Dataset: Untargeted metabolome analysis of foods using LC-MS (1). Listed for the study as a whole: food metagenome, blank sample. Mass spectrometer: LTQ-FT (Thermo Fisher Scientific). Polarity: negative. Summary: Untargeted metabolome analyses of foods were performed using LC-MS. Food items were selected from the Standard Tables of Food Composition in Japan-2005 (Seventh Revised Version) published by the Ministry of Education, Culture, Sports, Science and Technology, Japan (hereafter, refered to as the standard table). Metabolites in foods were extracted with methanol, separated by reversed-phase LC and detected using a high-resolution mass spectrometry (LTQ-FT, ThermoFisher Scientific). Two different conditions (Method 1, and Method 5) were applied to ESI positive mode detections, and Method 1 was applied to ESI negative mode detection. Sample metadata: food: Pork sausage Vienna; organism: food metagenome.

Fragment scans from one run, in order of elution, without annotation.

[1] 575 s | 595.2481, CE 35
strong (above 25% of base peak): 433.4310 | medium (5-25%): 432.7972; 445.2857; 468.6725; 505.1541; 520.2617; 529.6489; 531.7626; 549.0305; 551.8596; 562.9819; 572.4758; 577.4726; 580.3173 | weak (below 5%): 416.3809; 475.4286; 485.7933; 504.0806; 507.9337; 547.4444; 557.4342

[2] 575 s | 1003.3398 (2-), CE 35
strong (above 25% of base peak): 551.0390; 941.5963; 1932.8322; 1968.3395; 1970.0651 | medium (5-25%): 524.0944

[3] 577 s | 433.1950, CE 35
strong (above 25% of base peak): 224.0726; 415.2395; 416.2260 | medium (5-25%): 136.0283; 153.9869; 163.0073; 206.1536; 207.2469; 208.1636; 225.1586; 296.2452; 371.3421 | weak (below 5%): 152.8398; 164.0280; 189.0786; 190.0700; 335.1396; 397.2668; 417.3067

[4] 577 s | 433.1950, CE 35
strong (above 25% of base peak): 207.9925; 224.1105; 225.2028; 415.2650; 416.2766; 417.3239 | medium (5-25%): 136.0592; 153.9792; 189.9060; 207.1085; 209.0888; 296.1722; 297.2797; 371.7594 | weak (below 5%): 153.0722; 155.0643; 162.9665; 164.0877; 206.1085; 226.0689; 279.0234; 347.0076; 372.3907; 388.0668; 389.7797; 398.3042

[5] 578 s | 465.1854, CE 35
strong (above 25% of base peak): 225.1234; 239.1196 | medium (5-25%): 153.9309; 195.1606 | weak (below 5%): 167.8420; 373.0294; 377.9612; 421.0641; 421.8475; 429.1416; 446.9333; 447.8904; 455.8460

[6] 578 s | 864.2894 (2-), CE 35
strong (above 25% of base peak): 258.1001; 360.3446; 426.4125; 797.5731; 826.4501; 845.3548; 846.3550 | medium (5-25%): 420.4552; 442.8290; 572.3055; 802.4351; 818.5103; 828.2314; 1357.3646

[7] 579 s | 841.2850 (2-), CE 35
strong (above 25% of base peak): 607.2292; 1313.1284 | medium (5-25%): 368.9533; 422.8207; 464.8299; 542.3738; 642.5424; 774.3189; 794.9948; 822.4450; 1017.3138; 1133.1460; 1151.1680; 1192.9658; 1235.6165; 1253.1450 | weak (below 5%): 697.3188

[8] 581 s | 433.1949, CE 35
strong (above 25% of base peak): 208.0633; 224.1235; 415.2411; 416.2384 | medium (5-25%): 136.0283; 154.0509; 207.0583; 225.1861; 296.1918; 371.2930 | weak (below 5%): 153.0558; 163.1738; 164.1060; 178.9962; 190.1010; 206.0945; 362.3114; 398.2399

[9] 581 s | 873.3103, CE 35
strong (above 25% of base peak): 309.2415; 351.1916; 369.1959 | medium (5-25%): 267.2359; 409.2890; 595.2689; 828.4859; 829.7308; 837.8600; 855.2932 | weak (below 5%): 333.1319; 441.2898; 708.3269; 709.5825; 783.0383; 813.5341

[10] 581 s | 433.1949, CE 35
strong (above 25% of base peak): 154.0488; 208.0925; 224.0948; 225.1859; 415.2454; 416.2485; 417.3469 | medium (5-25%): 136.0316; 154.9681; 164.0096; 207.0540; 296.1601; 297.2605 | weak (below 5%): 137.0626; 163.1649; 179.1722; 190.0641; 206.0071; 209.1720; 226.2457; 335.3078; 371.4519

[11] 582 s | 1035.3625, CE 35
strong (above 25% of base peak): 351.2890; 369.2042; 873.4830; 975.3585 | medium (5-25%): 299.0707; 309.1703; 531.1980; 545.3051; 651.3406; 872.5128; 937.4492; 945.6418; 1017.6720 | weak (below 5%): 571.3217; 749.5469; 915.4438

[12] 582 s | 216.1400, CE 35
strong (above 25% of base peak): 145.0228 | medium (5-25%): 172.1600

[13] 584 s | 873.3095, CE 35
strong (above 25% of base peak): 309.2925; 351.3014; 369.2081 | medium (5-25%): 267.2814; 813.3799 | weak (below 5%): 333.1692; 383.0735; 711.1927; 855.5776

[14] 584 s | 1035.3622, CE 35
strong (above 25% of base peak): 351.1934; 369.1624; 545.3549; 873.2838; 975.3479 | medium (5-25%): 309.2439; 333.0313; 383.2059; 711.3162; 837.4518; 880.2094; 1017.2678 | weak (below 5%): 341.1371; 424.8396; 483.4164; 587.1533; 675.4795; 693.3058; 748.9316; 783.1862

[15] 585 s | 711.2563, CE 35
strong (above 25% of base peak): 309.2242; 351.2040; 369.1585 | medium (5-25%): 208.1228; 651.3339 | weak (below 5%): 225.1141; 267.1364; 333.2179; 531.2556; 549.3111; 693.3586

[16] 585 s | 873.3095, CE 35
strong (above 25% of base peak): 309.2116; 351.1421; 369.1751; 370.2303 | medium (5-25%): 267.1571; 310.2020; 352.1825; 813.5800; 814.4565 | weak (below 5%): 323.2775; 333.3061; 334.1473; 383.2826; 519.2658; 531.1108; 712.4947; 854.9908; 856.1960

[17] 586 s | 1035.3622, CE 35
strong (above 25% of base peak): 309.2589; 310.1902; 351.3296; 369.2042; 370.2741; 874.3740; 976.5134; 1004.4287 | medium (5-25%): 352.2494; 365.0453; 384.1990; 441.0621; 455.5341; 478.4873; 495.2285; 496.2747; 545.3475; 546.3179; 694.1887; 700.4698; 732.4012; 819.2981; 873.5157; 885.7594; 963.5636; 975.6099; 992.3051; 1000.5306 | weak (below 5%): 315.0690; 532.1179; 572.4332; 1018.2726

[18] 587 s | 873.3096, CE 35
strong (above 25% of base peak): 309.2508; 351.2348; 369.2567 | medium (5-25%): 267.2311; 813.4047 | weak (below 5%): 333.2827; 383.2403; 531.3017; 711.4645; 783.4515

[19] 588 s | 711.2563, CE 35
strong (above 25% of base peak): 309.2025; 351.2040; 369.2689 | medium (5-25%): 208.0921; 267.2411 | weak (below 5%): 225.0924; 333.2182; 441.2706; 651.4025

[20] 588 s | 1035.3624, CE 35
strong (above 25% of base peak): 309.2058; 351.1719; 369.1434; 975.3899 | medium (5-25%): 291.1212; 531.2068; 545.4228; 571.2587; 613.2671; 671.5934; 873.4170; 945.4307; 1017.3167 | weak (below 5%): 333.1298; 351.7832; 383.1248; 429.1601; 455.3455; 502.9119; 675.3853; 693.5547; 707.1362; 731.2944; 749.1605; 855.5413; 880.2893; 915.3726

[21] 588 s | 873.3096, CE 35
strong (above 25% of base peak): 309.1129; 351.2766; 369.2310 | medium (5-25%): 352.2342; 370.2908; 711.3450; 813.3661 | weak (below 5%): 267.0501; 310.1827; 333.2023; 383.1760; 712.2950; 814.3926

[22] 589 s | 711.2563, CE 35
strong (above 25% of base peak): 309.1957; 351.2024; 369.2079 | medium (5-25%): 208.1633; 267.1382; 333.2124; 352.2473; 370.2188 | weak (below 5%): 225.1427; 310.2766; 651.2601

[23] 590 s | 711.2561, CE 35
strong (above 25% of base peak): 309.1677; 351.2495; 369.2308 | medium (5-25%): 208.0301; 267.1532 | weak (below 5%): 225.1670; 333.1189; 531.1334; 651.3530

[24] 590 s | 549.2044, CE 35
strong (above 25% of base peak): 309.1953; 351.1870; 369.2986 | medium (5-25%): 208.0528; 225.0923; 297.2250; 333.2845 | weak (below 5%): 267.1265; 459.2580

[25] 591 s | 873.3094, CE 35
strong (above 25% of base peak): 309.1546; 351.1814; 369.1783 | medium (5-25%): 267.1301; 310.2234; 352.2115; 370.2962; 711.3792; 813.2689; 814.4045 | weak (below 5%): 333.1236; 334.1951; 383.2932; 531.1497; 712.4292; 855.3267

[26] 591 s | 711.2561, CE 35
strong (above 25% of base peak): 309.1241; 351.1818; 369.1857 | medium (5-25%): 208.0802; 225.1707; 267.1591; 352.2507; 370.2566 | weak (below 5%): 310.1755; 333.1899; 651.3340

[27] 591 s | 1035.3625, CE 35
strong (above 25% of base peak): 351.2115; 369.2439; 370.2855 | medium (5-25%): 309.2642; 310.1650; 352.2928; 383.1552; 545.5087; 588.5255; 653.4771; 873.4485; 874.3228; 945.4230; 975.3430; 976.5203 | weak (below 5%): 341.2585; 454.9976; 546.4321; 572.5128; 587.4250; 663.9690; 707.3960; 708.7495; 731.3928; 770.2552; 856.0238; 920.4532; 1016.9641; 1018.1443

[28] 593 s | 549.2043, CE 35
strong (above 25% of base peak): 309.1646; 351.1520; 369.2108 | medium (5-25%): 208.0443; 225.1040; 297.2352; 333.2402 | weak (below 5%): 267.2128; 387.2568; 459.3771

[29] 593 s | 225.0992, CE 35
strong (above 25% of base peak): 153.9725; 163.0131 | medium (5-25%): 207.0325 | weak (below 5%): 87.9395; 110.0443; 181.1035

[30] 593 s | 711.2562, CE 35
strong (above 25% of base peak): 309.2340; 351.2126; 369.1788 | medium (5-25%): 208.0891; 267.1340; 352.2737; 370.2616 | weak (below 5%): 225.2478; 310.2404; 333.1837; 651.3359

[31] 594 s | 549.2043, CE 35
strong (above 25% of base peak): 309.1737; 351.1988; 369.1856 | medium (5-25%): 208.0465; 225.1839; 297.2219; 352.2625; 370.2153 | weak (below 5%): 267.1906; 310.2169; 333.2111; 459.3644

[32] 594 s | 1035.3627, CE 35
strong (above 25% of base peak): 309.2213; 351.2648; 352.3783; 369.2999; 370.1827; 545.1919; 976.4321 | medium (5-25%): 571.2467; 675.3723; 706.3256; 708.7220; 732.3219; 855.1934; 873.3685; 874.5331; 946.3436; 975.4712; 1018.4497 | weak (below 5%): 341.3476; 430.4233; 496.2909; 546.1425; 572.0428; 711.4772; 714.5957; 789.0118; 856.5275; 880.2380; 881.4862; 958.6273; 977.0449

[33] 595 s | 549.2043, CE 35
strong (above 25% of base peak): 309.2501; 351.2937; 369.1487 | medium (5-25%): 208.0798; 225.1836; 297.1378 | weak (below 5%): 267.1381; 333.2515; 459.2823; 489.3382

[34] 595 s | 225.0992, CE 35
strong (above 25% of base peak): 153.9995; 163.0307 | medium (5-25%): 181.1298; 207.1215 | weak (below 5%): 87.9091; 110.0419

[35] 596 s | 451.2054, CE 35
strong (above 25% of base peak): 225.0545 | weak (below 5%): 153.9815

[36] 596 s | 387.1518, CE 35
strong (above 25% of base peak): 225.1638; 297.1549 | weak (below 5%): 267.1923; 327.1547; 369.2625

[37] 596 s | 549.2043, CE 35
strong (above 25% of base peak): 309.2373; 351.2210; 369.1873 | medium (5-25%): 208.1048; 225.1222; 297.1814; 352.2767; 370.3014 | weak (below 5%): 267.1378; 310.2754; 333.1974; 459.2685

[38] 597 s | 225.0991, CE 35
strong (above 25% of base peak): 154.0258; 163.0158 | medium (5-25%): 181.0247; 207.0773 | weak (below 5%): 87.9214; 109.9451

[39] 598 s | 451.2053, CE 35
strong (above 25% of base peak): 225.0548 | weak (below 5%): 154.0119

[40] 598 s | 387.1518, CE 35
strong (above 25% of base peak): 225.1145; 297.2429 | weak (below 5%): 327.1963; 369.2242
